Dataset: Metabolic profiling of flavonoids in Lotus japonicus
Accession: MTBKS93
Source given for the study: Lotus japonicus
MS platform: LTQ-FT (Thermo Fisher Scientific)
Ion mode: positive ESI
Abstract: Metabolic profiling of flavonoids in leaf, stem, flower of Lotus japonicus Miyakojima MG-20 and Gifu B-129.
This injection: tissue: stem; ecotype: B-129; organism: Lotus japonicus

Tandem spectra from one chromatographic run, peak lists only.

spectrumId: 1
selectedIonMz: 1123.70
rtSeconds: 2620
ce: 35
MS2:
1107.64 : 45; 1106.70 : 151; 1105.63 : 245; 1096.60 : 31; 1095.53 : 34; 1067.65 : 216
1066.64 : 597; 1065.61 : 1000; 1037.57 : 30; 995.56 : 51; 994.61 : 66; 863.45 : 22
$$$$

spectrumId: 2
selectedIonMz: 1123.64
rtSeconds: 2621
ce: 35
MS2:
1107.69 : 67; 1106.66 : 150; 1105.68 : 224; 1095.62 : 38; 1067.61 : 201; 1066.62 : 621
1065.61 : 1000; 1037.66 : 35; 995.55 : 46; 994.59 : 68; 863.40 : 27
$$$$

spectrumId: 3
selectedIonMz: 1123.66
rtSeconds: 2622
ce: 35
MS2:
1107.78 : 61; 1106.67 : 166; 1105.62 : 250; 1095.60 : 37; 1067.65 : 206; 1066.62 : 662
1065.60 : 1000; 1038.70 : 25; 1037.68 : 35; 995.60 : 46; 994.53 : 81; 864.51 : 20
863.49 : 23
$$$$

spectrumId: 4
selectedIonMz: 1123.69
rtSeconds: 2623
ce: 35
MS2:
1107.68 : 53; 1106.60 : 172; 1105.64 : 222; 1096.65 : 24; 1095.69 : 23; 1067.63 : 213
1066.62 : 634; 1065.57 : 1000; 1038.66 : 27; 1037.62 : 37; 995.56 : 48; 994.53 : 70
948.60 : 21; 863.59 : 32
$$$$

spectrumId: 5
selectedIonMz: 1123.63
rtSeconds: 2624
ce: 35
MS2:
1107.85 : 38; 1106.71 : 134; 1105.68 : 264; 1095.69 : 48; 1067.66 : 155; 1066.65 : 597
1065.59 : 1000; 1038.63 : 29; 1037.59 : 39; 995.62 : 53; 994.57 : 65; 863.53 : 29
$$$$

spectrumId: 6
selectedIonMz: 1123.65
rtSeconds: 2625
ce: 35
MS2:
1107.71 : 68; 1106.65 : 147; 1105.63 : 243; 1095.64 : 41; 1067.64 : 205; 1066.67 : 588
1065.67 : 1000; 1038.65 : 24; 1037.58 : 34; 995.66 : 56; 994.55 : 74; 863.50 : 28
$$$$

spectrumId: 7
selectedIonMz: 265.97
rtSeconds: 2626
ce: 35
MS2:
249.12 : 1000
$$$$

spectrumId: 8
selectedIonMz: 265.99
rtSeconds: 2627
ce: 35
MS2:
249.03 : 1000
$$$$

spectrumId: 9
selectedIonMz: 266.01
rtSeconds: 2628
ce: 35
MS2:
249.17 : 1000; 248.56 : 66
$$$$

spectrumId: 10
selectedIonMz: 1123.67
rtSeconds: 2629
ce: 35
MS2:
1107.77 : 52; 1106.67 : 149; 1105.64 : 227; 1095.64 : 37; 1067.60 : 185; 1066.63 : 622
1065.58 : 1000; 1038.62 : 31; 1037.61 : 36; 995.53 : 54; 994.54 : 89; 898.61 : 24
863.40 : 22
$$$$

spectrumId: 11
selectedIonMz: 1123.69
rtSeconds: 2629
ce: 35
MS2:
1107.82 : 39; 1106.68 : 140; 1105.69 : 215; 1096.74 : 24; 1095.57 : 28; 1067.64 : 183
1066.65 : 576; 1065.64 : 1000; 1037.75 : 39; 995.70 : 54; 994.58 : 56
$$$$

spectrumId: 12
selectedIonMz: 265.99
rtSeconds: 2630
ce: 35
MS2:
249.03 : 1000
$$$$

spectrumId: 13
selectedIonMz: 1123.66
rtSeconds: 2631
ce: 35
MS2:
1107.67 : 48; 1106.64 : 144; 1105.71 : 229; 1095.66 : 47; 1067.71 : 188; 1066.64 : 626
1065.61 : 1000; 1038.59 : 35; 1037.58 : 34; 995.64 : 41; 994.71 : 58; 863.53 : 32
$$$$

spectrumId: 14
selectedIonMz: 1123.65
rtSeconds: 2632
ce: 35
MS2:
1107.74 : 48; 1106.73 : 156; 1105.72 : 200; 1096.86 : 24; 1095.65 : 31; 1067.66 : 160
1066.68 : 617; 1065.66 : 1000; 1038.71 : 25; 1037.80 : 39; 995.56 : 40; 994.62 : 72
863.44 : 28
$$$$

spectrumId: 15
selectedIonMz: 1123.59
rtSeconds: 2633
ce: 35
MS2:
1107.70 : 53; 1106.60 : 153; 1105.59 : 243; 1096.61 : 36; 1095.58 : 36; 1067.70 : 198
1066.58 : 624; 1065.62 : 1000; 1038.60 : 26; 1037.62 : 34; 996.59 : 22; 995.61 : 51
994.64 : 84; 863.49 : 31
$$$$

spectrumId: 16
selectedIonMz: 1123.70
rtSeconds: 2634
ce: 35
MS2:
1107.85 : 51; 1106.68 : 161; 1105.63 : 243; 1096.62 : 31; 1095.61 : 34; 1067.74 : 210
1066.63 : 656; 1065.65 : 1000; 1038.62 : 23; 1037.62 : 39; 995.63 : 53; 994.53 : 72
898.55 : 26; 863.61 : 22
$$$$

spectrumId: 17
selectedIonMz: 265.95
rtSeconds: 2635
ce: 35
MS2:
249.06 : 1000
$$$$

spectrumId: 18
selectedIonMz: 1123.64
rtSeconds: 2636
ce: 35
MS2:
1107.69 : 53; 1106.66 : 134; 1105.66 : 236; 1096.70 : 25; 1095.66 : 43; 1067.66 : 215
1066.61 : 637; 1065.60 : 1000; 1061.66 : 24; 1038.59 : 32; 1037.71 : 41; 995.66 : 48
994.58 : 89; 863.39 : 24
$$$$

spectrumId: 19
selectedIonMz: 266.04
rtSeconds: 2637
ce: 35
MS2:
249.04 : 1000
$$$$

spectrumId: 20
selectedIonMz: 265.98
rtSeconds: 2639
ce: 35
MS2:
249.15 : 1000; 248.55 : 62
$$$$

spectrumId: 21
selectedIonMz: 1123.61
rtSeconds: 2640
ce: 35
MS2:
1107.71 : 44; 1106.63 : 153; 1105.63 : 237; 1095.63 : 29; 1067.61 : 188; 1066.60 : 618
1065.58 : 1000; 1061.61 : 21; 1038.53 : 27; 1037.61 : 30; 995.56 : 40; 994.60 : 74
863.48 : 22
$$$$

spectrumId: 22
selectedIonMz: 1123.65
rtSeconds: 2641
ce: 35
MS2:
1107.62 : 46; 1106.66 : 145; 1105.67 : 230; 1095.65 : 36; 1067.70 : 190; 1066.63 : 632
1065.65 : 1000; 1038.68 : 29; 1037.65 : 38; 995.58 : 43; 994.58 : 61; 898.56 : 24
864.61 : 22; 863.39 : 21
$$$$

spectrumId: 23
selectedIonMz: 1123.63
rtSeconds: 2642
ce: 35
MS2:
1107.72 : 71; 1106.64 : 163; 1105.64 : 267; 1096.64 : 22; 1095.68 : 41; 1067.61 : 178
1066.64 : 580; 1065.63 : 1000; 1038.52 : 29; 1037.60 : 30; 995.67 : 33; 994.54 : 63
$$$$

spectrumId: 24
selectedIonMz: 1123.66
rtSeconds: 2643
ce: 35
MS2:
1107.65 : 61; 1106.65 : 151; 1105.63 : 244; 1096.61 : 28; 1095.63 : 29; 1067.65 : 176
1066.61 : 632; 1065.58 : 1000; 1038.67 : 24; 1037.68 : 33; 995.62 : 53; 994.58 : 76
898.56 : 23; 863.38 : 22
$$$$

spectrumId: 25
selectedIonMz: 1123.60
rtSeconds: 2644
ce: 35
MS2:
1107.81 : 54; 1106.72 : 164; 1105.69 : 211; 1095.63 : 36; 1067.68 : 183; 1066.64 : 610
1065.65 : 1000; 1038.67 : 27; 1037.69 : 28; 995.62 : 44; 994.55 : 71; 863.48 : 25
$$$$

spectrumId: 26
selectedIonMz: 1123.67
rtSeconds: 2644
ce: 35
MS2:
1107.76 : 55; 1106.67 : 151; 1105.61 : 256; 1095.59 : 41; 1067.66 : 190; 1066.59 : 618
1065.60 : 1000; 1038.62 : 32; 1037.62 : 28; 995.55 : 43; 994.57 : 89
$$$$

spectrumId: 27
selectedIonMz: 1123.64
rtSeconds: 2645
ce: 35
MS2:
1107.65 : 49; 1106.64 : 142; 1105.66 : 233; 1095.64 : 28; 1067.61 : 190; 1066.58 : 614
1065.60 : 1000; 1038.68 : 23; 1037.71 : 32; 995.58 : 49; 994.51 : 71; 898.55 : 26
863.47 : 31
$$$$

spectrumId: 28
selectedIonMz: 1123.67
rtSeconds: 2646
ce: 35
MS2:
1107.62 : 75; 1106.66 : 136; 1105.65 : 236; 1096.59 : 24; 1095.66 : 26; 1067.70 : 164
1066.59 : 656; 1065.57 : 1000; 1038.55 : 31; 1037.64 : 33; 995.62 : 66; 994.54 : 71
898.51 : 22; 863.56 : 23
$$$$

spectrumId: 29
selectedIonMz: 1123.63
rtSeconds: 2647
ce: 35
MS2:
1107.62 : 43; 1106.65 : 164; 1105.66 : 250; 1096.67 : 21; 1095.70 : 36; 1067.63 : 192
1066.65 : 606; 1065.63 : 1000; 1038.70 : 27; 1037.68 : 37; 995.66 : 56; 994.56 : 82
863.48 : 25
$$$$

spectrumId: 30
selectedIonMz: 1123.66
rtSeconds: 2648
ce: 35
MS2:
1107.71 : 57; 1106.64 : 169; 1105.67 : 275; 1096.70 : 20; 1095.56 : 33; 1067.57 : 190
1066.64 : 620; 1065.62 : 1000; 1038.63 : 22; 1037.68 : 39; 995.63 : 39; 994.65 : 69
863.61 : 21
$$$$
